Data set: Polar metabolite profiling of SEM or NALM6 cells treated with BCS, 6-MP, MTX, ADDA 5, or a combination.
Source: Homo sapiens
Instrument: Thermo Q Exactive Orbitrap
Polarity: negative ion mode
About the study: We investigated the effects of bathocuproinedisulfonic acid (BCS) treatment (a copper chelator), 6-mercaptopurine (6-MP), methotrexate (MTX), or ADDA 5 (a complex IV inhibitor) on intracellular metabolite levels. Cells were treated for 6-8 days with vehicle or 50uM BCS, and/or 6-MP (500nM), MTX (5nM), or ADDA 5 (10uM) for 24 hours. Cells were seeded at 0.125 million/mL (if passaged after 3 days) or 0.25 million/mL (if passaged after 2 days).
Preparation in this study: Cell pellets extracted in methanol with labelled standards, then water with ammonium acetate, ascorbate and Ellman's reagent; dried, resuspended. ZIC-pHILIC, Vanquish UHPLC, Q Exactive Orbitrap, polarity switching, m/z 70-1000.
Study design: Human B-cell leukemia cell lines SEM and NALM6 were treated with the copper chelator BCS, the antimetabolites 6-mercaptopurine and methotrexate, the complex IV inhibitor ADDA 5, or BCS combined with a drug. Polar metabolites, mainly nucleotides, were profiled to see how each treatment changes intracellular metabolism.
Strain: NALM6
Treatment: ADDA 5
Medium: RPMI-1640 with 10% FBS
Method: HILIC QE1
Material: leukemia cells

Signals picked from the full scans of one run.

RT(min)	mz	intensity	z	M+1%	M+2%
1.92	885.551	8.1e6	-	-	-
1.94	283.265	2.0e7	1	18	1
1.95	153.997	1.4e8	1	6	2
1.95	255.233	2.7e7	1	15	1
1.97	226.018	1.4e8	1	10	4
1.97	333.014	6.5e7	1	17	15
1.97	274.003	2.4e7	1	8	-
2.03	379.007	5.9e8	1	17	8
2.03	422.997	4.8e8	1	19	8
2.03	226.018	2.0e8	1	9	5
2.03	847.001	5.2e7	1	45	23
2.03	306.986	4.7e7	1	13	1
2.03	242.013	4.5e7	1	11	4
2.03	350.976	3.7e7	1	14	8
2.03	293.176	3.0e7	1	17	1
2.03	547.964	1.7e7	1	29	39
2.03	332.006	1.3e7	-	-	-
2.03	347.035	1.3e7	-	-	-
2.03	335.017	1.1e7	1	17	-
2.03	309.171	1.0e7	1	18	-
2.03	349.009	9.9e6	1	14	9
2.03	364.986	9.3e6	1	15	10
2.03	374.246	8.9e6	1	22	-
2.11	157.123	8.7e6	-	-	-
2.13	192.049	1.5e7	1	10	5
2.16	242.177	3.0e7	1	14	1
2.16	333.092	9.9e6	1	18	3
2.16	94.981	8.2e6	-	-	-
2.21	346.051	1.9e7	1	15	4
2.21	302.061	1.7e7	1	14	1
2.29	237.052	2.7e7	1	11	-
2.29	334.051	1.1e7	1	15	4
2.37	135.057	3.7e8	1	8	-
2.37	121.041	4.6e7	1	6	-
2.37	274.003	3.9e7	1	9	4
2.37	149.036	2.9e7	1	7	-
2.37	165.067	2.9e7	1	7	-
2.37	237.052	2.7e7	1	11	1
2.37	394.966	2.4e7	1	15	8
2.37	515.982	1.5e7	1	25	9
2.37	257.982	1.4e7	1	14	12
2.37	107.062	1.3e7	1	7	-
2.37	277.029	1.1e7	-	-	-
2.40	192.013	1.7e7	1	10	4
2.40	161.036	1.1e7	1	10	-
2.43	155.986	3.6e7	1	7	32
2.43	236.003	1.2e7	1	11	-
2.43	518.052	9.8e6	1	23	2
2.43	141.983	7.9e6	-	-	-
2.55	394.966	1.9e7	1	16	8
2.59	381.982	1.4e8	1	14	8
2.59	182.987	5.8e7	1	6	4
2.59	364.062	3.6e7	1	16	3
2.59	178.992	9.6e6	1	6	4
2.72	170.002	1.1e7	-	-	-
2.75	397.948	4.0e7	1	15	13
2.75	413.943	2.1e7	1	16	12
2.88	426.938	2.9e8	1	17	12
2.88	458.910	1.0e8	1	16	17
2.88	365.976	5.2e7	-	-	-
2.88	292.965	2.2e7	-	-	-
2.88	366.970	1.6e7	1	36	9
2.88	94.981	9.7e6	-	-	-
2.88	106.996	7.6e6	-	-	-
2.91	228.951	1.6e7	-	-	-
2.94	257.982	1.6e7	-	-	-
2.94	274.985	9.0e6	-	-	-
3.02	426.938	5.3e8	1	17	12
3.02	197.987	2.7e8	1	8	4
3.02	365.975	9.8e7	1	12	9
3.02	153.997	9.6e7	1	7	5
3.02	458.910	9.4e7	1	16	-
3.02	306.986	4.7e7	1	12	9
3.02	292.965	4.2e7	1	10	13
3.02	338.958	4.0e7	1	10	12
3.02	138.986	3.5e7	-	-	-
3.02	395.969	3.2e7	-	-	-
3.02	228.951	2.6e7	-	-	-
3.02	381.971	2.1e7	1	15	8
3.02	274.985	1.9e7	1	14	13
3.02	259.985	1.9e7	1	10	-
3.02	258.985	1.8e7	-	-	-
3.02	245.972	1.3e7	1	8	4
3.02	170.958	1.3e7	-	-	-
3.02	378.989	1.2e7	1	13	-
3.02	259.978	1.2e7	-	-	-
3.02	114.968	1.1e7	-	-	-
3.02	94.981	1.1e7	-	-	-
3.02	123.999	1.1e7	-	-	-
3.02	229.959	9.9e6	-	-	-
3.02	289.954	9.2e6	1	9	11
3.02	167.989	9.1e6	-	-	-
3.02	229.987	8.1e6	1	9	15
3.02	152.972	8.0e6	-	-	-
3.09	426.938	3.2e8	1	17	13
3.09	365.975	4.7e7	1	14	9
3.09	458.910	4.5e7	1	17	17
3.09	338.958	1.9e7	1	12	11
3.09	381.971	1.7e7	-	-	-
3.12	257.982	7.5e8	-	-	-
